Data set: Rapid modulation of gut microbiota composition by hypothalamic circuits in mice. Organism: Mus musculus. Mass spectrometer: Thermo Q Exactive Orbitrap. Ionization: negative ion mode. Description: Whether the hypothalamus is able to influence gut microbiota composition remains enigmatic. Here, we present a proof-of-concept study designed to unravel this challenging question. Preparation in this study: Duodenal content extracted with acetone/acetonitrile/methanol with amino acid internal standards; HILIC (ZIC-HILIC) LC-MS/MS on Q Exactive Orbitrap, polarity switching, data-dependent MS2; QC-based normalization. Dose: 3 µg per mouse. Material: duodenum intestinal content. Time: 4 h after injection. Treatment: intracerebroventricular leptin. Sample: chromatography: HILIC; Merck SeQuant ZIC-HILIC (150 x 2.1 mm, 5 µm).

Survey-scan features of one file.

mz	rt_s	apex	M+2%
203.9373	1007	8.2e4	-
306.0762	1007	2.2e4	-
91.9908	1013	6.7e4	-
114.9911	1013	5.1e4	-
243.0625	1013	4.3e4	-
297.1131	1013	2.7e4	-
235.9538	1016	6.2e5	-
218.9644	1016	1.6e5	-
172.9588	1016	1.0e5	-
142.9829	1016	8.8e4	-
192.0344	1016	8.7e4	-
84.0097	1016	4.3e4	-
128.9343	1019	6.2e5	-
145.0994	1019	2.5e5	-
71.0139	1019	2.2e5	-
208.9351	1019	1.4e5	-
210.9321	1019	5.5e4	-
84.9437	1019	4.7e4	-
229.1560	1019	3.7e4	-
114.0208	1019	3.5e4	-
134.0485	1023	6.1e5	-
91.0274	1023	4.6e5	-
229.0053	1023	8.8e4	-
236.9534	1023	7.0e4	-
103.0048	1023	4.0e4	-
169.0630	1023	3.3e4	-
164.9581	1026	7.9e4	-
237.9504	1026	6.3e4	-
146.9732	1026	5.1e4	-
90.9814	1029	4.0e5	-
225.0998	1029	1.5e5	-
182.9829	1029	1.1e5	-
238.9320	1029	3.5e4	-
255.1096	1032	1.3e5	-
473.2262	1032	4.4e4	-
145.0883	1032	3.7e4	-
68.9958	1035	4.1e5	-
73.0296	1035	4.0e4	-
316.9484	1035	3.5e4	-
118.9053	1039	5.8e4	-
